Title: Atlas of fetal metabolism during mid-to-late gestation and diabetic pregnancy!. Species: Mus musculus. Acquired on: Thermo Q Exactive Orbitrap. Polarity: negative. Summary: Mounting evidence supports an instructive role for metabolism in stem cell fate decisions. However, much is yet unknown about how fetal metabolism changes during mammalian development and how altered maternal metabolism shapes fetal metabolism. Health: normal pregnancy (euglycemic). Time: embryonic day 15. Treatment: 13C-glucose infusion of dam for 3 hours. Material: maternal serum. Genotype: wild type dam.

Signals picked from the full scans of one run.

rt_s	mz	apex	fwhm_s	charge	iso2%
445	498.1377	6.4e4	19	-	-
445	111.0072	5.3e4	33	-	-
445	554.1900	5.1e4	27	-	-
445	111.0184	4.9e4	15	-	-
445	199.1687	4.7e4	33	-	-
445	300.1297	4.4e4	19	-	-
448	113.0340	3.5e5	21	-	-
448	292.0574	3.2e5	15	1	25
448	330.1406	3.0e5	18	-	-
448	242.0505	1.9e5	18	-	-
448	293.0979	1.5e5	15	-	-
448	114.0181	1.4e5	24	-	-
448	317.1283	1.4e5	15	-	-
448	253.0553	1.3e5	24	-	-
448	203.0192	1.2e5	19	-	-
448	124.0147	1.1e5	30	-	-
448	259.0561	1.1e5	15	-	-
448	123.9968	1.0e5	27	-	-
448	391.1007	9.2e4	15	-	-
448	272.1073	9.2e4	12	-	-
448	236.0763	6.3e4	12	-	-
448	159.0283	5.6e4	18	-	-
448	254.0587	5.1e4	12	-	-
451	266.0871	4.1e5	18	1	-
451	145.0779	2.9e5	15	-	-
451	365.1186	1.6e5	15	-	-
451	124.0256	1.5e5	22	-	-
451	218.0656	1.5e5	27	-	-
451	161.0551	1.1e5	12	-	-
451	297.9713	7.4e4	27	-	-
451	162.9565	7.2e4	52	-	-
451	379.0673	5.4e4	12	-	-
454	273.0064	5.1e5	21	-	-
454	166.0163	5.0e5	18	-	-
454	324.0920	4.9e5	15	-	-
454	145.0491	4.2e5	21	-	-
454	217.0816	3.9e5	15	1	-
454	192.0685	3.4e5	18	-	-
454	343.0442	2.2e5	15	-	-
454	299.0236	2.0e5	12	-	-
454	267.0710	1.7e5	18	-	-
454	144.0048	1.6e5	67	-	-
454	444.1702	1.4e5	15	-	-
454	220.0918	1.4e5	12	-	-
454	171.0178	1.4e5	15	-	-
454	341.1075	1.3e5	15	-	-
454	193.0719	1.3e5	12	-	-
454	371.0815	1.2e5	27	-	-
454	147.0557	1.2e5	15	-	-
454	411.0727	1.1e5	15	-	-
454	146.0524	1.0e5	12	-	-
454	264.1081	9.6e4	15	-	-
454	144.0650	8.6e4	15	-	-
454	122.0011	7.0e4	18	-	-
457	460.0980	3.8e5	18	-	-
457	130.9993	2.5e5	18	-	-
457	231.0611	8.1e4	15	-	-
460	512.1012	5.0e5	15	1	-
460	328.9564	3.9e5	30	-	-
460	163.9844	3.1e5	28	-	-
460	462.0660	2.8e5	12	-	-
460	578.1484	2.0e5	21	-	-
460	419.0604	1.9e5	12	-	-
460	514.1079	1.5e5	18	-	-
460	344.0037	1.1e5	21	-	-
463	824.0842	5.0e5	18	-	-
463	163.9973	3.9e5	12	-	-
463	461.0821	3.5e5	18	-	-
463	273.0723	2.4e5	39	-	-
463	616.0948	2.3e5	18	1	-
463	824.5847	2.1e5	12	-	-
463	311.0183	1.7e5	24	-	-
463	545.1023	1.6e5	15	-	-
463	73.2297	1.0e5	18	-	-
466	291.1422	4.9e5	22	-	-
466	73.2306	4.2e5	15	-	-
466	816.0946	4.1e5	12	2	-
466	169.9749	3.9e5	24	-	-
466	80.1197	3.7e5	15	-	-
466	663.0579	3.6e5	18	-	-
466	725.0580	3.3e5	15	-	-
466	166.5082	2.8e5	21	2	-
466	329.5312	2.7e5	15	-	-
466	284.0313	2.3e5	18	-	-
466	291.0108	1.9e5	24	-	-
466	183.9906	1.6e5	21	-	-
466	460.1230	1.6e5	21	-	-
466	244.0001	1.6e5	30	-	-
466	164.4880	1.6e5	21	-	-
466	272.0318	1.4e5	18	-	-
466	90.9698	1.4e5	21	-	-
466	182.8959	1.3e5	70	-	-
466	125.9848	9.6e4	27	-	-
466	140.0006	8.4e4	24	-	-
469	329.0668	4.7e5	28	-	-
469	337.0184	4.5e5	24	-	-
469	328.9875	4.5e5	18	-	-
469	164.0232	4.3e5	21	-	-
469	163.9950	3.9e5	12	-	-
469	72.7706	3.8e5	33	-	-
469	647.0813	3.7e5	18	1	-
469	321.0406	3.5e5	18	-	-
469	583.1715	3.5e5	30	1	-
469	123.0415	3.3e5	28	-	-
469	329.0613	3.3e5	24	-	-
469	496.0424	3.0e5	21	-	-
469	164.0215	2.5e5	24	-	-
469	459.1200	2.4e5	18	-	-
469	438.0654	2.4e5	18	-	-
469	328.9502	2.4e5	33	-	-
469	329.0753	2.3e5	21	-	-
469	156.0076	1.7e5	12	-	-
469	653.0744	1.7e5	12	-	-
469	145.5382	1.6e5	28	-	-
469	80.1184	1.2e5	18	-	-
469	147.0478	1.1e5	46	-	-
469	143.0808	1.0e5	15	-	-
469	665.0695	1.0e5	56	-	-
469	159.1122	7.5e4	37	-	-
472	146.0442	4.8e5	27	-	-
472	312.9109	3.4e5	28	-	-
472	313.0155	3.3e5	18	-	-
472	291.0488	3.3e5	21	-	-
472	329.1084	3.3e5	24	-	-
472	291.1484	3.1e5	27	-	-
472	164.0380	3.1e5	28	-	-
472	808.1061	2.9e5	15	2	-
472	313.0817	2.8e5	21	-	-
472	291.1092	2.8e5	28	-	-
472	268.0541	2.0e5	19	-	-
472	163.9790	1.9e5	24	-	-
472	312.9719	1.6e5	19	-	-
472	71.4542	1.6e5	18	-	-
472	291.1202	1.6e5	24	-	-
472	314.9883	1.5e5	21	-	-
472	74.0232	1.5e5	33	-	-
472	627.6111	1.2e5	28	-	-
472	973.6247	1.2e5	19	-	-
472	810.1058	1.1e5	19	-	-
472	91.2430	1.1e5	16	-	-
472	148.0509	9.6e4	18	-	-
472	86.0226	9.0e4	24	-	-
472	173.0917	9.0e4	22	-	-
472	965.1353	8.7e4	16	-	-
475	635.0990	4.9e5	24	2	-
475	156.0145	4.0e5	16	-	-
475	497.0423	3.8e5	27	-	-
475	78.2630	3.7e5	27	-	-
475	291.0166	2.4e5	37	-	-
475	941.1684	2.2e5	22	1	-
475	800.1178	2.1e5	22	-	-
475	248.0175	1.6e5	18	-	-
475	182.9880	1.6e5	52	-	-
475	228.0226	1.3e5	19	-	-
475	156.9675	7.7e4	13	-	-
478	156.0017	4.6e5	15	2	-
478	488.1463	4.5e5	18	1	-
478	504.1240	4.3e5	19	1	-
478	335.0333	3.4e5	56	-	-
478	801.1181	2.0e5	19	2	-
478	495.0402	1.5e5	16	-	-
478	252.0173	1.2e5	18	-	-
478	153.9971	1.2e5	22	-	-
478	292.1414	1.1e5	33	-	-
478	382.0995	1.1e5	15	-	-
478	212.0639	1.0e5	25	-	-
478	233.1535	6.9e4	500	-	-
478	166.0275	6.9e4	28	-	-
481	242.9957	2.2e5	28	-	-
481	176.0937	2.1e5	25	-	-
481	315.1097	1.1e5	15	-	-
481	369.0596	1.1e5	37	-	-
481	177.0971	1.1e5	22	-	-
481	162.9563	8.7e4	437	-	-
481	239.1390	6.9e4	62	-	-
481	146.0231	5.2e4	97	-	-
485	166.0208	4.2e5	31	-	-
485	160.0599	3.5e5	25	-	-
485	328.9719	2.7e5	37	-	-
485	88.0388	2.1e5	37	-	-
485	163.9896	2.0e5	27	-	-
485	183.0274	1.5e5	52	-	-
485	149.0346	1.4e5	12	-	-
485	222.4830	1.0e5	66	-	-
485	177.0391	1.0e5	62	-	-
485	428.9669	8.1e4	50	-	-
485	186.0392	6.8e4	16	-	-
488	286.0016	4.0e5	22	1	-
488	341.9974	1.3e5	31	-	-
488	667.0546	9.8e4	18	-	-
488	236.0763	8.3e4	15	-	-
488	683.0322	8.0e4	19	-	-
488	275.0452	6.3e4	28	-	-
488	239.9993	6.0e4	19	-	-
491	87.0071	3.4e5	12	-	-
491	176.9918	3.4e5	22	-	-
491	177.9911	2.2e5	19	-	-
491	607.1293	1.9e5	34	1	-
491	115.0384	1.2e5	37	-	-
491	182.9539	1.0e5	21	-	-
491	669.0521	7.0e4	12	-	-
491	668.0554	6.9e4	12	-	-
491	671.0507	4.5e4	12	-	-
491	195.0319	4.2e4	34	-	-
494	463.0956	1.1e5	22	-	-
494	255.0462	1.1e5	25	-	-
494	194.0113	5.5e4	16	-	-
494	254.0330	5.5e4	28	-	-
494	176.4951	5.4e4	25	-	-
494	802.2052	4.0e4	15	-	-
494	184.9307	4.0e4	19	-	-
494	142.0493	3.8e4	88	-	-
497	224.0221	3.8e5	25	-	-
497	229.0106	2.5e5	19	-	-
497	275.1067	2.0e5	25	-	-
497	174.0111	1.8e5	25	-	-
497	276.1103	1.7e5	22	-	-
497	175.0145	1.2e5	22	-	-
497	547.1355	7.0e4	28	-	-
497	203.0660	6.4e4	22	-	-
497	184.9864	5.3e4	123	-	-
497	278.1164	5.2e4	19	-	-
497	176.0179	5.0e4	28	-	-
497	373.0634	4.6e4	19	-	-
497	91.0489	3.4e4	44	-	-
500	173.4953	2.8e5	25	-	-
500	260.0222	2.2e5	25	-	-
500	85.0279	2.1e5	37	-	-
500	115.0488	2.1e5	22	-	-
500	313.0034	1.9e5	34	-	-
500	294.9924	1.8e5	31	-	-
500	505.0777	1.3e5	31	1	-
500	194.0285	1.2e5	34	-	-
500	483.1081	1.2e5	28	-	-
500	277.1137	1.1e5	19	-	-
500	191.0476	8.5e4	34	-	-
500	662.0589	6.8e4	22	-	-
500	197.0387	5.8e4	37	-	-
500	363.0317	5.6e4	19	-	-
500	171.1376	5.5e4	490	-	-
500	146.0266	5.0e4	19	-	-
500	501.1193	4.7e4	19	-	-
500	129.0340	4.3e4	28	-	-
500	105.0541	3.8e4	87	-	-
500	650.0941	3.8e4	28	-	-
500	254.2478	3.7e4	75	-	-
500	381.0424	3.6e4	15	-	-
500	285.9882	3.0e4	12	-	-
500	209.0621	2.6e4	22	-	-
503	87.0072	5.0e5	25	-	-
503	348.9960	4.5e5	22	1	14
503	111.0071	4.1e5	34	1	-
503	172.9964	3.2e5	22	-	-
503	173.9940	1.2e5	19	-	-
503	83.0123	8.1e4	37	-	-
503	337.0404	6.2e4	25	-	-
503	147.0756	5.6e4	31	-	-
503	382.0439	5.5e4	16	-	-
503	371.0813	5.2e4	22	-	-
503	341.1078	5.0e4	37	-	-
503	184.9333	5.0e4	59	-	-
503	293.9965	4.6e4	25	-	-
503	212.0391	4.5e4	25	-	-
503	80.9731	4.2e4	19	-	-
503	365.0345	4.0e4	15	-	-
503	312.0068	3.9e4	22	-	-
503	355.0506	3.9e4	28	-	-
503	171.0648	3.5e4	79	-	-
503	208.0450	3.2e4	19	-	-
503	154.0857	3.2e4	75	-	-
503	94.9690	3.1e4	75	-	-
506	175.0234	3.3e5	22	-	-
506	165.0389	2.2e5	38	-	-
506	166.0130	2.2e5	25	-	-
506	390.9799	1.8e5	25	-	-
506	117.0038	1.5e5	12	-	-
506	372.9692	1.2e5	28	-	-
506	241.0112	1.0e5	22	-	-
506	521.0550	8.8e4	34	-	-
506	190.9903	8.5e4	25	-	-
506	122.0231	8.3e4	25	-	-
506	147.0091	8.3e4	31	-	-
506	553.0746	6.9e4	19	-	-
506	120.0109	6.1e4	31	-	-
506	217.0148	4.1e4	22	-	-
506	182.9767	4.1e4	25	-	-
506	94.9914	3.4e4	38	-	-
506	569.0516	3.3e4	16	-	-
506	397.0781	3.0e4	19	-	-
506	117.0540	3.0e4	32	-	-
506	228.2038	2.2e4	72	-	-
509	99.0072	3.3e5	28	-	-
509	150.0383	2.1e5	47	-	-
509	117.0311	2.0e5	12	-	-
509	116.9841	1.9e5	12	-	-
509	178.0335	1.6e5	22	-	-
509	117.0505	1.3e5	22	-	-
509	176.0268	9.8e4	19	-	-
509	117.0212	7.4e4	19	-	-
509	258.0373	7.0e4	22	-	-
509	190.9486	6.5e4	28	-	-
509	563.1844	6.5e4	22	-	-
509	177.0302	6.2e4	19	-	-
509	100.0105	5.7e4	22	-	-
509	364.9836	5.7e4	22	-	-
509	171.0397	5.6e4	19	-	-
509	117.0233	5.2e4	16	-	-
509	151.0418	4.8e4	19	-	-
509	182.9288	4.3e4	63	-	-
509	182.9737	4.3e4	53	-	-
509	182.9450	4.0e4	28	-	-
509	118.0395	3.9e4	31	-	-
509	210.0272	3.7e4	15	-	-
509	189.0502	3.5e4	16	-	-
509	123.0468	3.3e4	19	-	-
509	184.0714	3.1e4	19	-	-
509	468.9569	2.9e4	19	-	-
509	298.0224	2.8e4	19	-	-
509	371.9728	2.8e4	19	-	-
509	152.9790	2.5e4	19	-	-
512	73.0280	4.2e5	22	-	-
512	185.0748	2.9e5	31	-	-
512	135.0283	2.0e5	41	-	-
512	121.0312	1.8e5	19	-	-
512	253.0489	1.5e5	22	-	-
512	357.1025	1.4e5	22	-	-
512	259.0119	1.1e5	34	-	-
512	352.1446	1.0e5	34	-	-
512	182.9543	9.6e4	34	-	-
512	74.0313	8.1e4	22	-	-
512	545.1739	7.6e4	22	-	-
512	167.0642	7.3e4	38	-	-
512	667.2068	7.1e4	25	-	-
512	251.0026	6.8e4	19	-	-
512	649.0918	6.5e4	44	-	-
512	229.0922	6.2e4	28	-	-
512	260.9919	5.6e4	16	-	-
512	328.9800	5.2e4	13	-	-
512	382.9941	5.1e4	22	-	-
512	335.1369	4.8e4	25	-	-
512	75.0347	4.6e4	13	-	-
512	157.0490	3.5e4	88	-	-
512	274.0017	3.0e4	13	-	-
512	161.0076	2.5e4	22	-	-
512	307.0790	2.4e4	16	-	-
516	182.9371	1.5e5	102	-	-
516	189.0027	1.2e5	19	-	-
516	117.0521	1.1e5	19	-	-
516	223.0446	1.1e5	19	-	-
516	103.9973	7.8e4	141	-	-
516	172.0236	4.5e4	47	-	-
516	261.0270	4.3e4	34	-	-
516	683.1840	3.9e4	16	-	-
516	666.0713	3.5e4	19	-	-
516	93.0161	3.5e4	78	-	-
516	757.9997	2.6e4	16	-	-
519	160.0236	3.9e5	19	-	-
519	261.0718	2.6e5	19	-	-
519	398.1287	1.7e5	19	-	-
519	239.0329	7.7e4	16	-	-
519	385.0611	7.4e4	16	-	-
519	172.9564	4.9e4	25	-	-
519	102.0366	3.2e4	90	-	-
519	308.1535	3.2e4	22	-	-
522	140.0102	4.0e5	16	-	-
522	103.0295	2.7e5	16	-	-
522	240.0181	1.0e5	35	-	-
522	149.0261	9.7e4	16	-	-
522	260.0879	5.7e4	16	-	-
522	91.0385	3.9e4	494	-	-
522	182.9794	3.7e4	29	-	-
522	197.0474	3.0e4	25	-	-
525	274.1399	1.8e5	16	1	-
525	182.8980	1.4e5	120	-	-
525	451.1242	1.4e5	16	-	-
525	431.0145	1.2e5	16	-	-
525	144.9666	9.1e4	12	-	-
525	196.0439	8.3e4	25	-	-
525	237.9874	5.8e4	16	-	-
525	359.0484	5.7e4	13	-	-
525	199.0541	5.0e4	32	-	-
525	130.9971	4.8e4	41	-	-
528	242.9899	2.7e5	13	1	-
528	96.9643	2.7e5	9	-	-
528	524.9815	2.4e5	41	-	-
528	221.0588	2.3e5	19	-	-
528	194.8743	1.5e5	13	-	-
528	291.0113	1.4e5	16	-	-
528	432.8545	1.1e5	35	-	-
528	145.0311	7.8e4	22	-	-
528	210.0065	5.8e4	19	-	-
528	194.9955	4.8e4	22	-	-
528	205.1584	2.8e4	75	-	-
528	111.0184	2.7e4	31	-	-
528	241.2161	2.2e4	16	-	-
531	96.9936	4.9e5	16	-	-
531	96.9567	4.6e5	13	-	-
531	136.0212	3.6e5	25	-	-
531	334.8782	3.1e5	38	-	-
531	194.9745	3.1e5	19	-	-
